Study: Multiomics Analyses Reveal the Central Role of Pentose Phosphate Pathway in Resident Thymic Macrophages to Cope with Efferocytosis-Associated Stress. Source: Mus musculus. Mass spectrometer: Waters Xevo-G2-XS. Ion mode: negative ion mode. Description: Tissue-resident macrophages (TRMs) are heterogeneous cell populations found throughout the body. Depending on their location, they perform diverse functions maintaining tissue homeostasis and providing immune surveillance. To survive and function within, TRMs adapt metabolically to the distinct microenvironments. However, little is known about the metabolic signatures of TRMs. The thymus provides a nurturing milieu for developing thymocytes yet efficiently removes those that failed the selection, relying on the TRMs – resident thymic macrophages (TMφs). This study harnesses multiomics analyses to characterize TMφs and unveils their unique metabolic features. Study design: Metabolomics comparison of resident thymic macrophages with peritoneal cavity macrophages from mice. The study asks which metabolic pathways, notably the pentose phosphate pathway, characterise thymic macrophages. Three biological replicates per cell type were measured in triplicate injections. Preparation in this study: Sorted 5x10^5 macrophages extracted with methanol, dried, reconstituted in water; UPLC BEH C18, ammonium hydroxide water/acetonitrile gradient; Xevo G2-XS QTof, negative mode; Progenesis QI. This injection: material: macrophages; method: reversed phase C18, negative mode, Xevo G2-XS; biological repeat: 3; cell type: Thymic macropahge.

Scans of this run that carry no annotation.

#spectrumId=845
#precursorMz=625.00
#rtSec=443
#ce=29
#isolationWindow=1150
Product m/z|Abund
76.97|0.21
99.93|0.38
115.92|0.21
116.93|1.00
136.95|0.43
154.95|0.45
154.96|0.46
159.89|0.95
160.89|0.22
176.90|0.24
177.90|0.60
178.90|0.43
196.91|0.87
214.92|0.76
218.90|0.40
236.91|0.20
274.89|0.93
296.87|0.17

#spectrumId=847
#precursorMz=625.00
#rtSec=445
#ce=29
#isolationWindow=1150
Product m/z|Abund
76.97|0.21
99.93|0.38
115.92|0.28
116.93|0.89
136.95|0.39
154.96|0.50
159.89|1.00
160.89|0.22
176.89|0.25
177.90|0.65
178.91|0.53
196.91|0.92
214.92|0.78
218.89|0.37
218.90|0.34
274.89|0.83
274.90|0.83
642.09|0.17

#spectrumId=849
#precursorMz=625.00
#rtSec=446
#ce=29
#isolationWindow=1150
Product m/z|Abund
76.97|0.13
99.93|0.27
115.92|0.20
116.93|0.69
136.95|0.30
154.95|0.29
154.96|0.32
159.89|1.00
160.89|0.15
176.89|0.21
176.90|0.19
177.90|0.54
178.90|0.40
196.91|0.78
214.92|0.56
218.89|0.22
218.90|0.37
236.91|0.17
274.89|0.64

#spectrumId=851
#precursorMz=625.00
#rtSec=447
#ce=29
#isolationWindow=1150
Product m/z|Abund
76.97|0.16
99.93|0.30
115.92|0.18
116.93|0.82
136.95|0.37
154.96|0.37
159.89|1.00
160.89|0.18
176.89|0.16
177.90|0.50
178.90|0.37
196.91|0.71
214.92|0.59
218.90|0.30
218.90|0.30
236.91|0.14
274.89|0.76
276.89|0.14

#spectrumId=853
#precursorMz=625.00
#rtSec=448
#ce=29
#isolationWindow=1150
Product m/z|Abund
76.97|0.20
99.93|0.36
115.92|0.20
116.93|0.79
136.95|0.37
154.95|0.37
154.96|0.34
159.89|1.00
160.89|0.19
176.89|0.19
176.90|0.18
177.90|0.54
178.91|0.37
196.92|0.79
214.92|0.62
218.90|0.35
274.89|0.71
276.89|0.16
982.77|0.15

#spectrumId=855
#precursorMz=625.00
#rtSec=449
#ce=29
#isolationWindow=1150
Product m/z|Abund
76.97|0.17
99.93|0.29
115.92|0.17
115.92|0.16
116.93|0.79
136.95|0.32
154.96|0.43
159.89|1.00
160.89|0.18
176.90|0.19
177.90|0.57
178.90|0.37
178.91|0.26
196.92|0.66
214.92|0.60
218.90|0.32
236.91|0.18
274.89|0.71

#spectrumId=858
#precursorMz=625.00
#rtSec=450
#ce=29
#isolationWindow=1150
Product m/z|Abund
76.97|0.22
99.93|0.34
115.92|0.17
116.93|0.79
136.95|0.34
136.95|0.37
154.95|0.40
159.89|1.00
160.89|0.18
160.90|0.17
176.89|0.17
176.89|0.24
176.90|0.22
177.90|0.61
178.90|0.41
196.91|0.68
214.92|0.67
218.90|0.33
218.90|0.32
236.91|0.16
274.89|0.75
276.89|0.16

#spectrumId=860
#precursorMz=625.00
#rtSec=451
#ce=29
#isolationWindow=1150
Product m/z|Abund
76.97|0.23
99.93|0.33
115.92|0.22
116.93|0.84
136.95|0.41
154.96|0.40
159.89|1.00
160.89|0.20
160.90|0.19
176.90|0.28
177.90|0.58
178.90|0.49
196.92|0.88
214.92|0.73
218.90|0.31
236.91|0.18
274.89|0.95
276.89|0.17
657.01|0.17

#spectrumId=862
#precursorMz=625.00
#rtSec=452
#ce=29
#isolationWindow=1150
Product m/z|Abund
76.97|0.21
99.93|0.36
115.92|0.23
115.92|0.23
116.93|0.90
136.94|0.28
136.95|0.41
154.95|0.34
154.96|0.35
159.89|1.00
160.89|0.19
176.89|0.28
177.90|0.64
178.90|0.51
196.91|0.81
214.92|0.73
214.93|0.69
218.90|0.30
236.91|0.19
274.89|0.85
276.89|0.17

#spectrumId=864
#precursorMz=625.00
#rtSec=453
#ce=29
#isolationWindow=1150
Product m/z|Abund
76.97|0.20
99.93|0.28
115.92|0.26
116.93|0.73
136.95|0.44
154.95|0.39
154.96|0.42
154.96|0.36
159.89|1.00
160.89|0.17
176.90|0.22
177.90|0.62
178.90|0.36
196.91|0.81
214.92|0.56
214.93|0.52
218.90|0.33
236.91|0.15
274.89|0.78
276.89|0.21

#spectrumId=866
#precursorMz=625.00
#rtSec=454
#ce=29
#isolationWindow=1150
Product m/z|Abund
76.97|0.17
99.93|0.28
115.92|0.22
116.93|0.86
136.95|0.39
154.95|0.33
154.96|0.42
159.89|1.00
160.89|0.19
176.89|0.27
176.90|0.23
177.90|0.63
178.90|0.44
188.94|0.17
196.91|0.73
214.92|0.67
218.90|0.38
236.91|0.16
274.89|0.88

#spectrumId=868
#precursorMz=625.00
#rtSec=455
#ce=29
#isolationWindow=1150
Product m/z|Abund
76.97|0.20
99.93|0.23
115.92|0.20
116.93|0.82
136.95|0.37
154.96|0.38
159.89|1.00
160.89|0.17
176.90|0.18
177.90|0.52
178.90|0.49
196.92|0.83
214.92|0.66
218.90|0.35
236.91|0.18
274.89|0.78
276.89|0.17
296.88|0.17
